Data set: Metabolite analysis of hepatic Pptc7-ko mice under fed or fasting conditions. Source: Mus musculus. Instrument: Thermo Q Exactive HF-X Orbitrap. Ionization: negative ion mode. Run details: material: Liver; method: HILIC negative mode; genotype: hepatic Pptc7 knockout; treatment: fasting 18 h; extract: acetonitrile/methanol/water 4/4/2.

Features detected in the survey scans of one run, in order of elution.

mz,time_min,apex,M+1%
111.9462,13.24,1.4e6,-
140.9853,13.26,1.0e6,-
154.9665,13.27,6.5e5,-
172.9167,13.27,5.9e5,-
136.9902,13.29,2.0e6,-
155.0376,13.32,5.9e5,-
111.9462,13.39,1.2e6,-
95.9791,13.39,1.0e6,-
84.9501,13.43,1.5e6,-
230.0220,13.45,7.6e5,-
78.9580,13.46,1.7e6,-
247.0486,13.46,7.6e5,-
154.8756,13.47,1.3e6,-
172.8096,13.47,1.2e6,-
140.9073,13.47,7.0e5,-
76.9689,13.49,1.1e6,-
136.9902,13.50,2.3e6,-
133.0133,13.50,2.1e6,-
95.9791,13.54,1.2e6,-
155.1250,13.55,1.2e6,-
173.1035,13.55,1.2e6,-
141.1237,13.55,6.7e5,-
233.1532,13.55,6.2e5,-
140.9853,13.56,1.2e6,-
79.9563,13.57,4.5e6,-
111.9462,13.57,2.2e6,-
84.9501,13.57,1.6e6,-
136.9902,13.61,2.2e6,-
252.9239,13.61,1.4e6,-
155.0355,13.62,7.4e5,-
124.0064,13.64,3.2e6,-
194.9052,13.75,1.0e6,-
133.0133,13.77,1.7e6,-
336.8984,13.79,2.5e6,-
76.9689,13.79,1.0e6,-
140.9853,13.80,1.2e6,-
95.9791,13.80,1.1e6,-
91.0291,13.84,1.2e6,-
154.8751,13.87,1.1e6,-
172.8090,13.87,9.5e5,-
172.9151,13.88,6.7e5,-
140.9853,13.89,1.2e6,-
192.0424,13.89,1.1e6,-
154.9651,13.89,6.8e5,-
79.9563,13.90,3.6e6,-
128.0343,13.90,2.1e6,-
145.0610,13.90,8.6e5,-
136.9902,13.94,2.4e6,-
76.9689,13.98,1.2e6,-
111.9462,14.00,3.5e6,-
373.8971,14.03,1.5e6,-
120.0373,14.06,1.3e6,-
140.9852,14.07,1.3e6,-
136.9349,14.09,6.3e5,-
84.9501,14.16,1.6e6,-
79.9562,14.17,4.7e6,-
111.9461,14.17,2.5e6,-
140.9852,14.22,1.1e6,-
172.9160,14.22,6.4e5,-
191.0190,14.25,7.7e5,-
136.9902,14.26,2.5e6,-
295.9199,14.27,1.0e6,-
168.0423,14.28,5.6e6,5
78.9580,14.28,2.0e6,-
155.0359,14.28,7.7e5,-
82.9531,14.29,4.7e6,-
84.9501,14.29,1.8e6,-
133.0132,14.29,1.7e6,-
120.0373,14.29,1.1e6,-
116.9275,14.29,7.2e5,-
337.8977,14.29,6.5e5,-
79.9563,14.33,5.6e6,-
140.9852,14.34,1.3e6,-
91.0291,14.36,1.3e6,-
173.0003,14.36,6.1e5,-
155.0375,14.37,6.5e5,-
396.8644,14.37,7.8e5,-
154.8751,14.41,1.5e6,-
172.8089,14.41,1.4e6,-
155.1245,14.41,1.2e6,-
173.1031,14.41,1.1e6,12
232.6929,14.41,7.2e5,-
140.9069,14.41,7.0e5,-
172.9980,14.41,7.0e5,-
91.0291,14.42,1.3e6,-
78.9580,14.43,1.2e6,-
96.9685,14.46,2.7e6,-
154.9665,14.52,7.4e5,-
124.0063,14.53,2.5e6,-
96.9685,14.53,2.3e6,-
155.1246,14.53,1.4e6,-
233.1525,14.53,6.7e5,-
136.9349,14.53,6.0e5,-
136.9902,14.56,2.4e6,-
84.9501,14.56,1.5e6,-
140.9852,14.61,1.2e6,-
136.9902,14.62,2.3e6,-
154.9647,14.62,7.7e5,-
111.9461,14.63,3.3e6,-
96.9685,14.63,2.5e6,-
